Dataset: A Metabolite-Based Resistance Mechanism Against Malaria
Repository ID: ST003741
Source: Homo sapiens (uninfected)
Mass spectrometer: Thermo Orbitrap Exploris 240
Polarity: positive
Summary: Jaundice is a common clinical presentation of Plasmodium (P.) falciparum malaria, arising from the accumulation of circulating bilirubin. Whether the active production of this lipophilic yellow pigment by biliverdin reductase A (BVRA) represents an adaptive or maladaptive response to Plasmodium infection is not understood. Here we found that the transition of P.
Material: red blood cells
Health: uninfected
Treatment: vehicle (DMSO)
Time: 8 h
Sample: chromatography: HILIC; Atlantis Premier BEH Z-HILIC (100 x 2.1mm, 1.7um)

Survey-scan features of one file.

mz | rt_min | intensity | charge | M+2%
846.330 | 16.71 | 2.7e5 | - | -
801.630 | 16.71 | 2.5e5 | - | -
795.156 | 16.71 | 2.4e5 | - | -
94.045 | 16.71 | 2.0e5 | - | -
223.989 | 16.73 | 5.1e5 | - | -
128.019 | 16.73 | 4.6e5 | - | -
758.150 | 16.73 | 4.1e5 | 2 | -
894.760 | 16.73 | 3.9e5 | - | -
337.969 | 16.73 | 3.5e5 | - | -
887.938 | 16.73 | 3.1e5 | - | -
723.383 | 16.73 | 3.0e5 | - | -
756.600 | 16.73 | 2.8e5 | - | -
850.611 | 16.73 | 2.7e5 | - | -
794.630 | 16.73 | 2.5e5 | - | -
192.062 | 16.73 | 2.2e5 | - | -
805.153 | 16.73 | 1.8e5 | - | -
146.030 | 16.73 | 1.8e5 | - | -
804.469 | 16.73 | 1.8e5 | - | -
188.128 | 16.73 | 1.7e5 | - | -
155.030 | 16.74 | 5.5e5 | - | -
758.350 | 16.74 | 5.2e5 | - | -
759.651 | 16.74 | 5.2e5 | - | -
758.500 | 16.74 | 5.0e5 | - | -
844.942 | 16.74 | 4.3e5 | 3 | -
845.941 | 16.74 | 3.8e5 | - | -
888.411 | 16.74 | 3.4e5 | 1 | -
801.680 | 16.74 | 3.2e5 | - | -
802.732 | 16.74 | 2.8e5 | - | -
801.313 | 16.74 | 2.6e5 | - | -
803.523 | 16.74 | 2.6e5 | - | -
802.050 | 16.74 | 2.6e5 | - | -
894.703 | 16.74 | 2.3e5 | - | -
760.749 | 16.74 | 2.2e5 | - | -
759.800 | 16.74 | 2.1e5 | - | -
795.894 | 16.74 | 2.0e5 | - | -
722.477 | 16.74 | 1.8e5 | - | -
795.840 | 16.74 | 1.7e5 | - | -
844.054 | 16.76 | 5.5e5 | 2 | -
843.999 | 16.76 | 5.3e5 | - | -
893.527 | 16.76 | 5.0e5 | - | -
845.108 | 16.76 | 5.0e5 | - | -
893.468 | 16.76 | 4.9e5 | - | -
800.524 | 16.76 | 4.7e5 | - | -
798.631 | 16.76 | 4.6e5 | - | -
800.788 | 16.76 | 4.6e5 | - | -
848.830 | 16.76 | 3.1e5 | - | -
890.233 | 16.76 | 3.1e5 | - | -
837.221 | 16.76 | 3.1e5 | - | -
801.838 | 16.76 | 3.0e5 | - | -
847.774 | 16.76 | 2.7e5 | - | -
840.053 | 16.76 | 2.5e5 | - | -
846.607 | 16.76 | 2.4e5 | 1 | -
758.701 | 16.76 | 2.3e5 | - | -
845.996 | 16.76 | 2.2e5 | - | -
895.407 | 16.76 | 1.9e5 | - | -
893.233 | 16.77 | 5.7e5 | - | -
889.705 | 16.77 | 5.5e5 | - | -
893.409 | 16.77 | 5.5e5 | - | -
798.579 | 16.77 | 5.0e5 | - | -
845.329 | 16.77 | 4.1e5 | - | -
893.645 | 16.77 | 4.0e5 | - | -
891.587 | 16.77 | 3.8e5 | - | -
839.665 | 16.77 | 3.7e5 | - | -
849.274 | 16.77 | 3.2e5 | - | -
846.219 | 16.77 | 3.1e5 | - | -
839.997 | 16.77 | 2.7e5 | - | -
896.113 | 16.77 | 2.7e5 | - | -
893.937 | 16.77 | 2.4e5 | - | -
761.446 | 16.77 | 2.1e5 | - | -
793.419 | 16.77 | 1.9e5 | - | -
800.420 | 16.79 | 4.4e5 | - | -
805.582 | 16.79 | 4.4e5 | - | -
888.352 | 16.79 | 3.6e5 | - | -
794.579 | 16.79 | 3.6e5 | - | -
846.386 | 16.79 | 3.5e5 | 2 | -
844.719 | 16.79 | 3.3e5 | 2 | -
839.387 | 16.79 | 2.9e5 | 2 | -
858.337 | 16.79 | 2.8e5 | - | -
795.264 | 16.79 | 1.9e5 | - | -
851.610 | 16.79 | 1.8e5 | - | -
760.549 | 16.80 | 4.7e5 | - | -
756.450 | 16.80 | 3.7e5 | 2 | -
802.260 | 16.80 | 3.3e5 | - | -
895.699 | 16.80 | 3.3e5 | - | -
759.701 | 16.80 | 2.9e5 | - | -
722.381 | 16.80 | 2.5e5 | - | -
794.155 | 16.80 | 2.3e5 | - | -
848.887 | 16.80 | 2.3e5 | - | -
892.530 | 16.80 | 2.2e5 | - | -
802.786 | 16.80 | 1.8e5 | - | -
887.052 | 16.80 | 1.3e5 | - | -
800.631 | 16.82 | 3.9e5 | - | -
839.498 | 16.82 | 3.1e5 | - | -
848.163 | 16.82 | 1.8e5 | - | -
892.764 | 16.82 | 1.8e5 | - | -
892.351 | 16.84 | 5.6e5 | - | -
800.736 | 16.84 | 3.7e5 | - | -
797.685 | 16.84 | 3.4e5 | - | -
892.409 | 16.84 | 2.9e5 | - | -
793.893 | 16.84 | 2.3e5 | - | -
813.215 | 16.84 | 2.2e5 | - | -
763.346 | 16.84 | 2.0e5 | - | -
759.601 | 16.85 | 4.8e5 | - | -
840.777 | 16.85 | 4.1e5 | - | -
797.632 | 16.85 | 3.1e5 | - | -
848.050 | 16.85 | 2.8e5 | - | -
723.335 | 16.85 | 2.6e5 | - | -
887.233 | 16.85 | 2.5e5 | - | -
803.367 | 16.85 | 2.1e5 | - | -
795.947 | 16.85 | 1.9e5 | - | -
799.631 | 16.87 | 5.1e5 | - | -
841.944 | 16.87 | 4.9e5 | - | -
837.998 | 16.87 | 4.6e5 | - | -
844.663 | 16.87 | 4.2e5 | - | -
839.554 | 16.87 | 4.0e5 | - | -
891.646 | 16.87 | 4.0e5 | - | -
888.292 | 16.87 | 3.6e5 | - | -
850.503 | 16.87 | 3.5e5 | - | -
894.231 | 16.87 | 3.4e5 | - | -
805.529 | 16.87 | 3.0e5 | - | -
839.443 | 16.87 | 2.7e5 | - | -
813.110 | 16.87 | 2.4e5 | - | -
760.197 | 16.87 | 2.2e5 | 2 | -
793.262 | 16.87 | 1.7e5 | - | -
794.315 | 16.87 | 1.7e5 | - | -
723.193 | 16.88 | 3.8e5 | - | -
799.735 | 16.88 | 2.7e5 | - | -
802.208 | 16.88 | 2.3e5 | - | -
838.331 | 16.88 | 2.2e5 | - | -
93.501 | 16.88 | 1.7e5 | - | -
804.262 | 16.88 | 1.3e5 | - | -
850.556 | 16.90 | 3.2e5 | - | -
885.465 | 16.90 | 3.1e5 | - | -
891.527 | 16.90 | 2.8e5 | - | -
888.879 | 16.90 | 2.4e5 | - | -
890.117 | 16.90 | 2.4e5 | - | -
803.206 | 16.90 | 2.3e5 | - | -
837.386 | 16.90 | 2.2e5 | 2 | -
895.289 | 16.90 | 2.0e5 | - | -
813.268 | 16.90 | 1.8e5 | - | -
838.888 | 16.91 | 5.5e5 | - | -
843.443 | 16.91 | 5.0e5 | - | -
759.150 | 16.91 | 3.2e5 | - | -
798.999 | 16.91 | 3.2e5 | - | -
885.632 | 16.91 | 3.1e5 | 1 | -
837.441 | 16.91 | 3.0e5 | - | -
846.719 | 16.91 | 3.0e5 | - | -
793.945 | 16.91 | 3.0e5 | - | -
857.468 | 16.91 | 3.0e5 | - | -
850.614 | 16.91 | 2.5e5 | - | -
795.000 | 16.91 | 2.3e5 | - | -
722.334 | 16.91 | 2.2e5 | - | -
88.574 | 16.91 | 2.2e5 | - | -
857.168 | 16.91 | 2.2e5 | - | -
88.568 | 16.91 | 2.2e5 | - | -
760.299 | 16.91 | 2.1e5 | - | -
848.216 | 16.91 | 1.8e5 | - | -
845.494 | 16.91 | 1.7e5 | - | -
836.997 | 16.91 | 1.6e5 | - | -
88.550 | 16.91 | 1.4e5 | - | -
797.895 | 16.93 | 5.0e5 | - | -
800.366 | 16.93 | 4.3e5 | - | -
838.609 | 16.93 | 4.1e5 | 3 | -
839.164 | 16.93 | 3.6e5 | - | -
838.497 | 16.93 | 3.6e5 | - | -
887.409 | 16.93 | 3.2e5 | - | -
723.287 | 16.93 | 3.2e5 | - | -
794.525 | 16.93 | 3.1e5 | - | -
723.431 | 16.93 | 3.0e5 | - | -
837.164 | 16.93 | 2.3e5 | - | -
894.644 | 16.93 | 2.0e5 | - | -
88.580 | 16.93 | 1.9e5 | - | -
801.051 | 16.93 | 1.5e5 | - | -
93.457 | 16.93 | 1.5e5 | - | -
794.841 | 16.94 | 4.8e5 | - | -
850.336 | 16.94 | 3.9e5 | - | -
838.443 | 16.94 | 3.1e5 | - | -
802.472 | 16.94 | 3.0e5 | - | -
757.702 | 16.94 | 3.0e5 | - | -
839.610 | 16.94 | 2.4e5 | - | -
798.840 | 16.94 | 2.2e5 | - | -
721.478 | 16.96 | 5.1e5 | - | -
844.886 | 16.96 | 3.9e5 | - | -
837.775 | 16.96 | 3.1e5 | - | -
688.502 | 16.96 | 3.1e5 | - | -
798.946 | 16.96 | 2.5e5 | - | -
805.424 | 16.96 | 2.1e5 | - | -
885.687 | 16.96 | 1.7e5 | - | -
836.495 | 16.96 | 1.4e5 | - | -
894.290 | 16.97 | 3.2e5 | - | -
887.291 | 16.97 | 3.2e5 | - | -
757.752 | 16.97 | 2.7e5 | - | -
888.409 | 16.97 | 2.7e5 | - | -
858.226 | 16.97 | 2.7e5 | - | -
847.052 | 16.97 | 2.6e5 | - | -
688.593 | 16.97 | 2.6e5 | - | -
756.351 | 16.97 | 2.4e5 | - | -
843.164 | 16.97 | 2.3e5 | - | -
756.550 | 16.97 | 2.0e5 | - | -
842.055 | 16.99 | 4.2e5 | - | -
758.101 | 16.99 | 3.6e5 | - | -
885.577 | 16.99 | 3.4e5 | - | -
779.609 | 16.99 | 3.2e5 | - | -
837.331 | 16.99 | 3.0e5 | - | -
760.098 | 16.99 | 2.3e5 | - | -
794.052 | 16.99 | 2.2e5 | - | -
858.116 | 16.99 | 2.1e5 | - | -
840.054 | 16.99 | 1.6e5 | - | -
721.623 | 16.99 | 1.4e5 | - | -
796.368 | 17.01 | 4.7e5 | - | -
794.736 | 17.01 | 3.7e5 | - | -
759.998 | 17.01 | 3.3e5 | - | -
894.408 | 17.01 | 3.3e5 | - | -
755.099 | 17.01 | 2.6e5 | - | -
795.789 | 17.01 | 1.5e5 | - | -
889.232 | 17.01 | 1.5e5 | - | -
802.367 | 17.02 | 3.5e5 | - | -
93.495 | 17.02 | 2.1e5 | - | -
779.791 | 17.02 | 2.0e5 | - | -
840.889 | 17.04 | 4.1e5 | - | -
891.469 | 17.04 | 4.0e5 | - | -
846.830 | 17.04 | 3.8e5 | - | -
893.760 | 17.04 | 3.8e5 | - | -
887.173 | 17.04 | 3.3e5 | - | -
887.526 | 17.04 | 3.3e5 | - | -
844.718 | 17.04 | 3.0e5 | - | -
858.170 | 17.04 | 3.0e5 | - | -
794.578 | 17.04 | 2.8e5 | - | -
889.116 | 17.04 | 2.7e5 | - | -
798.736 | 17.04 | 2.6e5 | - | -
756.499 | 17.04 | 2.4e5 | - | -
801.627 | 17.04 | 2.3e5 | - | -
794.367 | 17.04 | 2.3e5 | - | -
802.261 | 17.04 | 2.2e5 | - | -
886.290 | 17.04 | 2.0e5 | - | -
886.586 | 17.04 | 1.8e5 | - | -
98.968 | 17.04 | 1.7e5 | - | -
799.998 | 17.05 | 3.8e5 | - | -
839.222 | 17.05 | 3.3e5 | 2 | -
896.467 | 17.05 | 3.0e5 | - | -
893.938 | 17.05 | 2.9e5 | - | -
758.051 | 17.05 | 2.4e5 | - | -
93.464 | 17.05 | 1.9e5 | - | -
838.331 | 17.05 | 1.7e5 | - | -
795.314 | 17.05 | 1.6e5 | - | -
98.981 | 17.05 | 1.4e5 | - | -
799.944 | 17.07 | 4.2e5 | - | -
796.052 | 17.07 | 3.8e5 | - | -
756.401 | 17.07 | 3.2e5 | - | -
894.643 | 17.07 | 2.9e5 | - | -
756.300 | 17.07 | 2.6e5 | - | -
839.334 | 17.07 | 2.6e5 | - | -
888.822 | 17.07 | 2.2e5 | - | -
888.939 | 17.07 | 2.1e5 | - | -
803.312 | 17.07 | 1.4e5 | - | -
98.974 | 17.07 | 1.4e5 | - | -
72.081 | 17.07 | 1.3e5 | - | -
890.353 | 17.08 | 4.4e5 | - | -
723.145 | 17.08 | 3.6e5 | - | -
796.527 | 17.08 | 3.3e5 | - | -
896.407 | 17.08 | 3.0e5 | - | -
894.467 | 17.08 | 3.0e5 | - | -
892.938 | 17.08 | 2.7e5 | - | -
795.684 | 17.08 | 2.6e5 | - | -
794.102 | 17.10 | 3.4e5 | - | -
887.235 | 17.10 | 3.1e5 | - | -
838.555 | 17.10 | 2.5e5 | - | -
795.579 | 17.10 | 2.4e5 | - | -
802.577 | 17.10 | 2.4e5 | - | -
886.409 | 17.10 | 2.3e5 | - | -
857.669 | 17.10 | 2.2e5 | - | -
845.162 | 17.10 | 2.1e5 | - | -
838.387 | 17.10 | 2.0e5 | - | -
793.103 | 17.10 | 1.8e5 | - | -
795.208 | 17.10 | 1.8e5 | - | -
849.275 | 17.10 | 1.7e5 | - | -
758.002 | 17.10 | 1.5e5 | - | -
893.117 | 17.11 | 5.5e5 | - | -
846.719 | 17.11 | 3.4e5 | - | -
844.830 | 17.11 | 3.2e5 | - | -
795.472 | 17.11 | 3.2e5 | - | -
843.275 | 17.11 | 3.1e5 | - | -
800.419 | 17.11 | 2.6e5 | - | -
837.942 | 17.11 | 2.6e5 | - | -
858.394 | 17.11 | 2.3e5 | - | -
723.240 | 17.11 | 2.1e5 | - | -
801.471 | 17.11 | 1.9e5 | - | -
802.154 | 17.11 | 1.8e5 | - | -
758.600 | 17.11 | 1.7e5 | - | -
896.583 | 17.13 | 3.1e5 | - | -
805.741 | 17.13 | 3.0e5 | - | -
894.349 | 17.13 | 2.7e5 | - | -
723.288 | 17.13 | 2.3e5 | - | -
805.846 | 17.13 | 1.9e5 | - | -
885.410 | 17.13 | 1.8e5 | - | -
845.219 | 17.13 | 1.7e5 | - | -
762.298 | 17.13 | 1.5e5 | - | -
794.630 | 17.14 | 3.3e5 | - | -
896.702 | 17.14 | 3.2e5 | - | -
758.701 | 17.14 | 2.9e5 | - | -
857.268 | 17.14 | 2.4e5 | - | -
886.468 | 17.14 | 2.2e5 | - | -
755.249 | 17.14 | 1.7e5 | - | -
813.321 | 17.14 | 1.6e5 | - | -
805.896 | 17.14 | 1.3e5 | - | -
890.176 | 17.14 | 1.3e5 | - | -
758.301 | 17.16 | 4.2e5 | - | -
846.941 | 17.16 | 4.2e5 | - | -
888.467 | 17.16 | 3.3e5 | - | -
888.351 | 17.16 | 2.9e5 | - | -
793.892 | 17.16 | 2.5e5 | - | -
756.550 | 17.16 | 2.4e5 | - | -
896.820 | 17.16 | 2.4e5 | - | -
779.427 | 17.16 | 2.2e5 | - | -
839.387 | 17.16 | 2.2e5 | - | -
793.946 | 17.16 | 2.2e5 | - | -
896.760 | 17.16 | 2.1e5 | - | -
887.879 | 17.16 | 2.1e5 | - | -
798.685 | 17.16 | 2.1e5 | - | -
845.105 | 17.16 | 1.9e5 | - | -
887.761 | 17.16 | 1.9e5 | - | -
887.646 | 17.16 | 1.7e5 | - | -
759.849 | 17.16 | 1.4e5 | - | -
796.632 | 17.16 | 1.3e5 | - | -
799.892 | 17.17 | 5.1e5 | - | -
894.113 | 17.17 | 3.6e5 | - | -
800.208 | 17.17 | 3.6e5 | - | -
799.787 | 17.17 | 3.2e5 | - | -
888.998 | 17.17 | 3.1e5 | - | -
848.161 | 17.17 | 3.1e5 | - | -
894.525 | 17.17 | 2.7e5 | 1 | -
858.449 | 17.17 | 2.4e5 | - | -
760.047 | 17.17 | 2.3e5 | - | -
794.051 | 17.17 | 2.0e5 | - | -
893.644 | 17.17 | 1.9e5 | - | -
721.335 | 17.19 | 5.7e5 | - | -
721.430 | 17.19 | 5.2e5 | - | -
842.833 | 17.19 | 4.6e5 | 2 | -
795.420 | 17.19 | 3.5e5 | - | -
839.053 | 17.19 | 3.5e5 | - | -
893.528 | 17.19 | 3.0e5 | - | -
802.314 | 17.19 | 2.9e5 | - | -
838.442 | 17.19 | 2.4e5 | - | -
802.207 | 17.19 | 2.3e5 | - | -
840.778 | 17.19 | 2.2e5 | - | -
846.163 | 17.19 | 1.7e5 | - | -
887.822 | 17.19 | 1.5e5 | - | -
93.457 | 17.19 | 1.2e5 | - | -
796.053 | 17.20 | 3.4e5 | - | -
794.789 | 17.20 | 3.1e5 | 1 | -
846.774 | 17.20 | 3.1e5 | - | -
887.351 | 17.20 | 3.0e5 | - | -
795.947 | 17.20 | 2.7e5 | - | -
723.335 | 17.20 | 2.4e5 | - | -
759.752 | 17.20 | 2.4e5 | - | -
721.574 | 17.20 | 2.3e5 | - | -
794.156 | 17.20 | 2.1e5 | - | -
848.106 | 17.20 | 2.1e5 | - | -
885.579 | 17.20 | 2.0e5 | - | -
857.769 | 17.20 | 1.9e5 | - | -
896.937 | 17.20 | 1.4e5 | - | -
755.100 | 17.20 | 1.1e5 | - | -
887.940 | 17.22 | 4.0e5 | - | -
843.056 | 17.22 | 3.4e5 | 3 | -
893.996 | 17.22 | 3.4e5 | - | -
798.527 | 17.22 | 3.3e5 | - | -
794.946 | 17.22 | 3.2e5 | - | -
800.523 | 17.22 | 2.9e5 | - | -
756.651 | 17.22 | 2.5e5 | - | -
885.688 | 17.22 | 2.3e5 | - | -
688.593 | 17.22 | 2.2e5 | - | -
756.601 | 17.22 | 2.2e5 | - | -
889.410 | 17.22 | 1.6e5 | - | -
136.062 | 17.22 | 1.2e5 | - | -
887.998 | 17.24 | 3.9e5 | - | -
798.998 | 17.24 | 2.9e5 | - | -
841.999 | 17.24 | 2.8e5 | - | -
840.110 | 17.24 | 2.3e5 | - | -
887.231 | 17.24 | 2.1e5 | - | -
889.057 | 17.24 | 1.8e5 | - | -
843.164 | 17.24 | 1.7e5 | - | -
858.559 | 17.24 | 1.5e5 | - | -
803.574 | 17.24 | 1.5e5 | - | -
721.192 | 17.25 | 4.9e5 | - | -
893.354 | 17.25 | 3.9e5 | - | -
800.102 | 17.25 | 3.5e5 | - | -
838.108 | 17.25 | 3.1e5 | - | -
891.411 | 17.25 | 2.9e5 | - | -
760.298 | 17.25 | 2.8e5 | - | -
723.192 | 17.25 | 2.5e5 | - | -
721.049 | 17.25 | 2.2e5 | - | -
839.444 | 17.25 | 2.0e5 | - | -
798.738 | 17.25 | 1.9e5 | - | -
723.480 | 17.25 | 1.8e5 | - | -
190.979 | 17.25 | 1.7e5 | - | -
802.629 | 17.25 | 1.5e5 | - | -
897.873 | 17.25 | 1.4e5 | - | -
845.940 | 17.25 | 1.4e5 | 2 | -
798.263 | 17.27 | 5.4e5 | - | -
797.790 | 17.27 | 4.0e5 | - | -
